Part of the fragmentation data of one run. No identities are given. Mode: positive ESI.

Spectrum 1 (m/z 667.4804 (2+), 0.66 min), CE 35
strong (>30%): 133.086 173.460 177.112
medium (5-30%): 221.139 357.338 659.470 199.126 872.544 313.311 309.191 229.651 811.495 131.070 964.710

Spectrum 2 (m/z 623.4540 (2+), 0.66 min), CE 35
strong (>30%): 133.086 173.458 177.112 221.138
medium (5-30%): 199.125 117.091 313.311 1008.739 740.459 305.315 1123.061 784.502 763.775 565.155

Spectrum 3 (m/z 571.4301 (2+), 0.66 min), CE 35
strong (>30%): 133.086 173.461 177.112 221.139
medium (5-30%): 554.435 199.126 117.091 372.232 341.342 428.263 134.089 243.151 696.436 371.228

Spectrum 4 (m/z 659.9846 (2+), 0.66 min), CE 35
strong (>30%): 173.461 133.086 177.112
medium (5-30%): 221.139 651.470 221.640 643.494 134.089 1081.799 1125.825 525.831 931.323 1164.433 178.115

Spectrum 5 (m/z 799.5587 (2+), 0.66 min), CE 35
strong (>30%): 133.086 177.112 173.459
medium (5-30%): 799.557 221.138 313.310 147.352 357.337 199.125 1272.899 283.176 147.361 1317.929 943.565

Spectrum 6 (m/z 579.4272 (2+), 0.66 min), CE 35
strong (>30%): 173.463 133.086 177.112
medium (5-30%): 173.453 221.139 598.952 532.534 555.995 231.293 1101.026 527.735 501.881 236.750 180.119

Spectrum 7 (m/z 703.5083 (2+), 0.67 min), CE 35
strong (>30%): 133.086 173.459 177.112
medium (5-30%): 221.139 695.998 178.115 705.510 134.089 306.852 221.640 199.126 705.009 283.176 222.142

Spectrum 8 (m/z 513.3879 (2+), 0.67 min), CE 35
strong (>30%): 133.086 173.458 177.112 221.138
medium (5-30%): 328.206 384.237 327.202 496.393 635.385 283.176 547.336 591.361 117.091 155.100

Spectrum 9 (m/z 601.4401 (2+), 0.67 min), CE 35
strong (>30%): 173.458 133.086
medium (5-30%): 177.112 446.934 1166.729 553.166 652.760 398.631 434.186 190.262 223.721 241.752 200.557 265.348

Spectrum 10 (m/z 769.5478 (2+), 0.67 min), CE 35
strong (>30%): 133.086 173.457 177.112 221.139
medium (5-30%): 769.545 265.164 341.341 385.368 173.466 309.191 243.151 1168.857 199.125 251.665

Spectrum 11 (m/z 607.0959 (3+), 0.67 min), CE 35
strong (>30%): 177.112 173.463 221.139 1168.852 173.454 1169.850 341.343
medium (5-30%): 385.368 199.125 283.176 1137.691 243.151 397.246 767.471

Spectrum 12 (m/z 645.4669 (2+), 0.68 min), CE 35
strong (>30%): 133.086 177.112 173.462
medium (5-30%): 221.138 117.091 313.311 134.089 1053.775 178.115 131.070 637.456 199.628 856.514 460.286

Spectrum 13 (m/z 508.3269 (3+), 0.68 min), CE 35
strong (>30%): 173.458 133.086 491.432
medium (5-30%): 177.112 221.138 239.149 324.349 961.603 851.020 987.541 247.040 163.611
weak (<5%): 174.799

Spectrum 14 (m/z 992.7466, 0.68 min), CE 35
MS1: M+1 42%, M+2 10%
strong (>30%): 133.086 976.724 961.127 672.424 177.112 526.093 460.406 476.241 228.183 173.829 181.077 185.120 197.783
medium (5-30%): 118.911

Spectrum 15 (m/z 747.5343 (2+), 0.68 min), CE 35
strong (>30%): 133.086 173.459 221.139 177.112
medium (5-30%): 199.126 341.342 385.369 739.525 355.795 222.266 1257.874 280.611 131.070 460.052

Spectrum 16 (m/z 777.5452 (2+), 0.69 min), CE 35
strong (>30%): 173.461 133.086
medium (5-30%): 177.112 309.190 313.310 134.089 798.754 1456.949 1362.971 279.394 337.186 652.117 399.270 346.184

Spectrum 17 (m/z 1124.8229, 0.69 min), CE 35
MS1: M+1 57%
strong (>30%): 133.086 177.112 1026.119 779.416 433.288 913.635 293.786 367.391
medium (5-30%): 131.070

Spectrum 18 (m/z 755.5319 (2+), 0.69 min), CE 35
strong (>30%): 133.086 173.456 177.112 173.465
medium (5-30%): 221.139 313.311 134.089 1273.899 747.520 1229.876 357.337 175.097 1005.623 314.314

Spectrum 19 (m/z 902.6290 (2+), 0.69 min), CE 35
strong (>30%): 173.464 173.455 177.112
medium (5-30%): 902.619 353.217 906.820 382.095 355.974 669.440 898.782 338.234 383.507 215.178

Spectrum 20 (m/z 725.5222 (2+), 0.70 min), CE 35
strong (>30%): 133.086 173.457 177.112
medium (5-30%): 221.139 341.343 385.369 199.125 309.191 175.097 717.511 243.152 1125.827 1213.888 397.243

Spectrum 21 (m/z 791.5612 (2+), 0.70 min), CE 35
strong (>30%): 133.086 173.460 177.112
medium (5-30%): 221.138 341.342 1257.907 1301.935 199.125 175.096 385.367 783.553 783.038 397.243 774.562

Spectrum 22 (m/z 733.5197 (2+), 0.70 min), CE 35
strong (>30%): 133.086 177.112 173.462
medium (5-30%): 221.139 199.126 357.336 313.310 243.152 1096.789 173.453 175.097 131.070 725.509 265.165

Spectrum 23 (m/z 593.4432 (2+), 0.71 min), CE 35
strong (>30%): 133.086 173.463 177.112 173.454
medium (5-30%): 450.778 221.139 134.089 341.342 680.415 451.280 221.640 199.125 342.347 385.370

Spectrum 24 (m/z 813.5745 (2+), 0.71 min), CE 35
strong (>30%): 177.112 173.462 221.138 147.357
medium (5-30%): 385.370 813.577 199.125 805.562 1344.955 341.342 353.218 1389.989 175.097 283.175

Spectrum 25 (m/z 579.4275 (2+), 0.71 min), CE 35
strong (>30%): 133.086 173.463 177.112
medium (5-30%): 221.138 173.453 199.125 635.384 313.310 265.164 723.437 117.091 921.687 243.152 357.336

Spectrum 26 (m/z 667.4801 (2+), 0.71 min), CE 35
strong (>30%): 133.086 173.459 177.112
medium (5-30%): 313.310 221.139 134.089 357.335 1184.920 1006.893 245.865 312.665 199.126 175.097 232.015

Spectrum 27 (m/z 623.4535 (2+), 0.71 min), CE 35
strong (>30%): 133.086 177.112 173.463
medium (5-30%): 221.139 117.091 221.641 199.627 134.089 1009.742 314.313 173.453 313.311 283.176 615.945

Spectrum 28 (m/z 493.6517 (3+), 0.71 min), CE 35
strong (>30%): 173.459 133.086
medium (5-30%): 177.112 221.139 288.922 283.176 414.843 485.993 302.977 383.181 731.643 280.377 718.409 759.235

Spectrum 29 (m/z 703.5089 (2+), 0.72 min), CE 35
strong (>30%): 133.086 177.112
medium (5-30%): 173.456 221.139 173.465 341.343 385.369 916.566 686.516 199.126 131.070 243.152 872.545 265.165

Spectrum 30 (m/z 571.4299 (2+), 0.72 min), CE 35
strong (>30%): 133.086 177.112
medium (5-30%): 221.139 173.464 173.455 554.435 117.091 199.125 905.700 428.264 372.231 679.409 635.386 503.310

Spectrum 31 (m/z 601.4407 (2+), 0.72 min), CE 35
strong (>30%): 133.086 177.112 173.461
medium (5-30%): 221.139 199.125 117.091 357.337 416.260 415.257 309.192 740.463 1008.743 872.548 313.310

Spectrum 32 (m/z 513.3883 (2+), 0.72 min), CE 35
strong (>30%): 133.086 173.463 177.112
medium (5-30%): 328.205 327.202 221.139 496.394 635.386 173.453 134.089 199.125 547.332 384.236 283.176

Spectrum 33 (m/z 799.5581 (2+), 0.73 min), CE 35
strong (>30%): 133.086 173.456 177.112 799.555
medium (5-30%): 173.466 221.139 791.545 313.311 791.045 1004.623 243.151 1360.935 1121.599 492.968

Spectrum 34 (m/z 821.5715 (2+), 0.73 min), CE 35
strong (>30%): 173.455 177.112 147.359 173.465 221.139 147.349 147.339 376.104 635.576 305.106 147.379 147.369
medium (5-30%): 147.388 252.163

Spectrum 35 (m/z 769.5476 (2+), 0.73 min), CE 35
strong (>30%): 173.458 133.086 177.112
medium (5-30%): 221.139 769.547 341.343 283.176 1048.651 273.680 199.125 1180.738 351.896 385.369 327.204

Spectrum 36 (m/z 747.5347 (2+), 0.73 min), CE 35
strong (>30%): 133.086 173.463 177.112
medium (5-30%): 749.536 749.038 221.138 740.024 173.454 342.346 134.089 740.527 221.640 178.115 341.343

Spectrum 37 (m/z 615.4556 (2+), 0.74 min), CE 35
strong (>30%): 173.458 133.086 177.112
medium (5-30%): 221.138 117.091 199.125 679.413 472.288 906.270 1037.782 422.372 598.460 409.112 309.192

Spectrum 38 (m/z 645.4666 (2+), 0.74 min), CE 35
strong (>30%): 173.458 133.086 177.112 221.139
medium (5-30%): 173.467 265.164 1052.763 199.126 175.097 964.716 681.409 637.455 313.310 306.309

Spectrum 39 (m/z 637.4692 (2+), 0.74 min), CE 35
strong (>30%): 173.464 173.454 133.086
medium (5-30%): 177.112 342.345 765.466 960.868 888.663 309.838 1081.809 502.988 438.563 252.881 493.053

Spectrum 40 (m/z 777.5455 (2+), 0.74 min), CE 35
strong (>30%): 173.458 133.086 177.112
medium (5-30%): 769.534 221.139 1360.949 131.070 1273.893 393.175 199.126 820.296 313.309 855.311 992.325

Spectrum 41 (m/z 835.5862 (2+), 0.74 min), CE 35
strong (>30%): 173.458
medium (5-30%): 177.112 221.139 1125.845 165.022 1041.334 616.015 871.958 300.582 876.052 310.964 350.596

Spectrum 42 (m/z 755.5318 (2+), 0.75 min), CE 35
strong (>30%): 133.086 173.458 177.112 147.361 147.351
medium (5-30%): 747.520 221.139 357.337 1476.400 147.342 332.134 283.176 1196.869 1503.584

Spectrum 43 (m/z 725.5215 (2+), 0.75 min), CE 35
strong (>30%): 133.086 173.462 177.112
medium (5-30%): 243.152 173.453 341.342 1168.857 199.126 716.315 221.139 397.245 385.369 353.218 591.369

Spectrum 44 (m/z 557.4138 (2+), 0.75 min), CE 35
strong (>30%): 173.458 133.086
medium (5-30%): 173.452 177.112 921.695 221.138 173.466 134.090 598.339 430.239 615.542 814.578 213.854 316.244

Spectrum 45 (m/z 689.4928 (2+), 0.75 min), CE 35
strong (>30%): 173.458 133.086 177.112
medium (5-30%): 313.311 134.090 1248.364 178.115 239.148 1227.763 221.138 1142.820 1015.336 1017.491 354.200

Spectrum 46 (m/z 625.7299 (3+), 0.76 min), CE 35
strong (>30%): 173.464 177.112 173.454
medium (5-30%): 1607.567 932.463 212.655 920.641 1300.073 500.927 196.304 201.844 293.680 154.714 213.794

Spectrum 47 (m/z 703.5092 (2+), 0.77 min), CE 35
strong (>30%): 133.086 173.461 177.112 221.139
medium (5-30%): 341.341 385.367 309.191 1036.766 1125.827 695.496 243.152 568.855 1124.828 221.640

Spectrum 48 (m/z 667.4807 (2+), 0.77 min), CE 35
strong (>30%): 133.086 173.456 177.112
medium (5-30%): 313.311 173.466 199.126 221.138 357.336 265.165 283.176 397.245 784.487 740.466 767.464

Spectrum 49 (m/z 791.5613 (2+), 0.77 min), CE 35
strong (>30%): 133.086 173.459 177.112
medium (5-30%): 221.139 791.573 341.342 1301.941 1168.850 1124.811 557.349 783.552 495.327 730.447 221.641

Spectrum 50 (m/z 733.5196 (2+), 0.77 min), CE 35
strong (>30%): 133.086 173.460 177.112
medium (5-30%): 221.139 313.311 199.126 1272.893 357.338 353.218 725.508 1092.668 229.652 178.115 265.164

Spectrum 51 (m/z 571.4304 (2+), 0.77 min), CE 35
strong (>30%): 133.086 173.458 177.112
medium (5-30%): 221.139 554.437 635.388 591.360 904.693 860.671 679.412 397.247 117.091 372.232 353.219

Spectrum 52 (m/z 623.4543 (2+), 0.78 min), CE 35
strong (>30%): 133.086 177.112
medium (5-30%): 221.139 173.464 147.353 173.454 117.091 199.125 147.363 313.311 1008.739 1052.774 828.517 494.302

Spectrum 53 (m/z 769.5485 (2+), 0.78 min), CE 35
strong (>30%): 133.086 177.112 173.462
medium (5-30%): 221.138 341.343 769.547 199.125 761.536 385.369 916.569 960.598 175.096 283.175 134.089

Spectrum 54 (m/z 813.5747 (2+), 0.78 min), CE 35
strong (>30%): 177.112 221.139 173.463 813.574 341.343 147.362 385.369
medium (5-30%): 199.126 1389.986 173.454 353.218 243.152 1257.913 355.793

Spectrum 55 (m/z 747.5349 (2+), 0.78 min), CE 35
strong (>30%): 133.086 173.464 177.112 173.454
medium (5-30%): 221.138 948.987 207.639 1135.313 385.369 652.024 1029.197 981.007 758.364 598.948

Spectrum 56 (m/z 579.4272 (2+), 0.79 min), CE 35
strong (>30%): 173.456 133.086 173.465 177.112
medium (5-30%): 199.126 221.139 1027.839 314.284 314.437 189.703 383.020 260.267 298.331 309.188

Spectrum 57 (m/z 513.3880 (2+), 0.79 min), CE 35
strong (>30%): 173.460 133.086 177.112
medium (5-30%): 221.139 327.202 328.204 384.237 635.385 496.394 547.334 199.126 408.788 426.798 679.414

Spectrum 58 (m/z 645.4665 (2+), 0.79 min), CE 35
strong (>30%): 173.459 133.086
medium (5-30%): 221.139 390.319 576.278 578.192 177.112 1006.205 486.550 1219.701 610.982 289.264 227.751 887.223

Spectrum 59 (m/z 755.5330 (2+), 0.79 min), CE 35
strong (>30%): 133.086 177.112 173.456
medium (5-30%): 221.139 313.311 755.533 357.337 199.126 283.175 173.465 747.521 353.219 1229.874 1185.844

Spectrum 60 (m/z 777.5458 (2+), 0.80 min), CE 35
strong (>30%): 133.086 173.460 177.112
medium (5-30%): 221.139 313.311 357.338 769.533 283.176 131.070 199.126 1228.875 1136.704 175.097 353.219

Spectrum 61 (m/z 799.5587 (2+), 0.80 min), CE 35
strong (>30%): 133.086 173.459 177.112
medium (5-30%): 221.139 799.556 313.310 357.337 229.652 199.125 1360.953 353.219 1404.976 916.565 134.089

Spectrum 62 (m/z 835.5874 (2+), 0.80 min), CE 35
strong (>30%): 173.459 177.112
medium (5-30%): 221.139 827.576 1277.163 221.640 1138.345 199.126 443.332 953.026 341.342 397.244 342.344 780.164

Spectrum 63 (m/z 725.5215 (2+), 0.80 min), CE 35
strong (>30%): 173.458 133.086 177.112
medium (5-30%): 221.138 341.342 717.506 1125.820 309.191 235.550 886.680 496.029 1350.780 265.165 288.576

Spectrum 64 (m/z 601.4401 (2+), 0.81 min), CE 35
strong (>30%): 173.457 133.086
medium (5-30%): 177.112 1078.593 616.106 987.712 355.892 649.566 820.617 264.983 187.518 125.788 120.878 134.864

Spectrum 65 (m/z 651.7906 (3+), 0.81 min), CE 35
strong (>30%): 173.460
medium (5-30%): 1256.897 177.112 221.138 1257.903 259.169 1924.064 617.602 1396.326 750.511 718.624 762.171 840.100 217.491

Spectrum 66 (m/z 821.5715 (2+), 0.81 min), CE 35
strong (>30%): 173.459 177.112
medium (5-30%): 221.139 1476.369 1355.151 1147.458 1131.515 269.309 989.829 407.563 860.654 204.959 246.197 218.324

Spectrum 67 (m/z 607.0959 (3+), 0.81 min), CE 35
strong (>30%): 173.459 147.359 177.112 1168.853
medium (5-30%): 221.138 147.349 933.000 684.555 252.879 575.330 147.370 944.629 386.896 147.340

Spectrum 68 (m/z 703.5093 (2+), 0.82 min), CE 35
strong (>30%): 133.086 177.112 221.139
medium (5-30%): 173.455 173.464 341.342 199.125 243.151 916.571 695.497 1004.616 1080.792 309.191 385.368

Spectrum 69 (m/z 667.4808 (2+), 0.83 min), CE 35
strong (>30%): 133.086 173.457 177.112
medium (5-30%): 221.139 313.310 199.125 309.191 357.338 265.165 872.547 243.152 828.514 397.242 131.070

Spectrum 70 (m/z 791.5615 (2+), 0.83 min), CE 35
strong (>30%): 133.086 177.112 221.138
medium (5-30%): 173.464 173.455 341.341 783.547 175.097 1345.962 385.368 229.652 199.126 1256.898 353.219

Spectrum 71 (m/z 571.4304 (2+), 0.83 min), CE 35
strong (>30%): 133.086 173.459 177.112
medium (5-30%): 221.139 554.436 428.262 341.342 243.152 371.229 117.091 428.765 696.440 283.177 199.126

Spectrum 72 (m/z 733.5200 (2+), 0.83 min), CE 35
strong (>30%): 133.086 177.112 173.460
medium (5-30%): 221.139 357.337 147.358 313.311 199.126 243.151 397.245 131.070 265.164 309.191 1031.631

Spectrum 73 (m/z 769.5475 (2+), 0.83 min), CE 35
strong (>30%): 133.086 173.461 177.112 221.139
medium (5-30%): 341.342 769.548 385.368 761.538 353.218 397.243 386.371 1345.953 1048.642 1256.898

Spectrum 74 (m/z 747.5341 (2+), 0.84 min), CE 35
strong (>30%): 173.458 133.086 177.112
medium (5-30%): 221.138 341.341 353.218 1168.854 747.538 199.126 309.189 688.510 237.980 284.139 676.911

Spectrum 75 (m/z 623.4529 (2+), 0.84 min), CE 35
strong (>30%): 173.463 133.086
medium (5-30%): 177.113 173.453 199.126 1110.146 1009.745 858.017 586.570 669.424 782.629 229.651 208.817 213.127

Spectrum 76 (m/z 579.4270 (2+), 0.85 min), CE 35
strong (>30%): 173.459 133.086 177.112
medium (5-30%): 221.139 843.331 1084.818 635.387 309.191 843.934 622.462 397.243 299.190 484.114 195.070

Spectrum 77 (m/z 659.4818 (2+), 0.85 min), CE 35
strong (>30%): 173.457
medium (5-30%): 133.086 768.292 221.138 282.106 561.110 376.791 375.213 448.192 177.112 380.768 198.879 318.783 334.970

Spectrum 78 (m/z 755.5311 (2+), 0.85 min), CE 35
strong (>30%): 173.458 133.086
medium (5-30%): 177.112 873.536 221.139 1333.250 1005.629 393.418 702.339 338.399 526.745 364.915 396.996 472.227

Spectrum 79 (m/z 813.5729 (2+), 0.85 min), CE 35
strong (>30%): 173.463 147.361 147.351 173.454
medium (5-30%): 177.113 147.340 297.042 407.768 902.164 147.370 764.328 235.994 228.248 204.493

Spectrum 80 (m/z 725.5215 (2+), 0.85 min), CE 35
strong (>30%): 133.086 177.112 173.459
medium (5-30%): 221.139 341.342 199.125 385.369 725.520 283.176 717.512 131.070 1213.867 1124.819 353.217

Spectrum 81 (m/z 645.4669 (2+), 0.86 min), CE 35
strong (>30%): 133.086 177.112 173.457
medium (5-30%): 221.139 117.091 134.089 283.175 199.125 1009.744 313.310 306.853 221.640 309.191 637.456

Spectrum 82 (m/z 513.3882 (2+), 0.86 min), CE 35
strong (>30%): 133.086 177.112 173.462
medium (5-30%): 327.202 221.138 328.205 384.237 496.394 134.089 155.099 199.125 283.176 591.360 243.152

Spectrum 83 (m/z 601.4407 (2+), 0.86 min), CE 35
strong (>30%): 133.086 177.112 173.461
medium (5-30%): 221.139 199.126 283.175 117.091 134.089 178.116 1009.745 221.641 265.166 829.519 1053.774

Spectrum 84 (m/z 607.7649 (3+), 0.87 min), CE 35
strong (>30%): 177.112 173.464 173.454 221.139 1168.849 199.126 1169.849
medium (5-30%): 309.191 265.166 221.640 723.437 397.246 385.369 239.150

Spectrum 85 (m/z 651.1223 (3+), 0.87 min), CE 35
strong (>30%): 177.112 173.457 1256.902 1257.906 221.138
medium (5-30%): 199.126 259.170 309.190 173.466 281.129 240.825 999.594 155.099 311.835

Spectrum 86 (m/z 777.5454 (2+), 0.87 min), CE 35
strong (>30%): 133.086 173.459 177.112 221.139
medium (5-30%): 313.311 199.125 769.530 1272.899 1140.825 1317.925 353.217 161.117 1010.795 260.796

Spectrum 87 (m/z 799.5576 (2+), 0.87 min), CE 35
strong (>30%): 173.461 133.086 177.112
medium (5-30%): 221.138 791.546 313.310 357.337 283.175 799.560 1229.885 309.192 199.126 1136.715 273.037

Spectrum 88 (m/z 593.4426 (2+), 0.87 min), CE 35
strong (>30%): 173.460 133.086 177.112
medium (5-30%): 221.139 134.089 117.091 993.753 450.778 199.125 724.440 680.416 221.640 431.710 565.193

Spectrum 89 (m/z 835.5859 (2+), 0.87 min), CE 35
strong (>30%): 173.458
medium (5-30%): 177.112 221.139 173.467 341.342 819.597 827.579 265.165 1248.425 676.589 1193.843 1181.732 1399.161 894.858

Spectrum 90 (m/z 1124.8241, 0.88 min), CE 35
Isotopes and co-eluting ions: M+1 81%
strong (>30%): 133.086 1117.103 420.959 486.981 175.891 116.142

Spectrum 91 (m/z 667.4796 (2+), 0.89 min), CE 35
strong (>30%): 133.086 173.463 177.112
medium (5-30%): 147.359 221.138 173.454 147.350 134.089 147.370 178.116 956.430 147.340 336.513 314.315

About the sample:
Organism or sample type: Homo sapiens
Acquired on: Obitrap ID-X Tribrid
Sample: method: reversed-phase C18, positive ESI, lipidomics; time: 2-10 days (fresh, pre-placement); decomposition stage: Fresh; clinical group: deceased body donor; material: tibial bone
Project: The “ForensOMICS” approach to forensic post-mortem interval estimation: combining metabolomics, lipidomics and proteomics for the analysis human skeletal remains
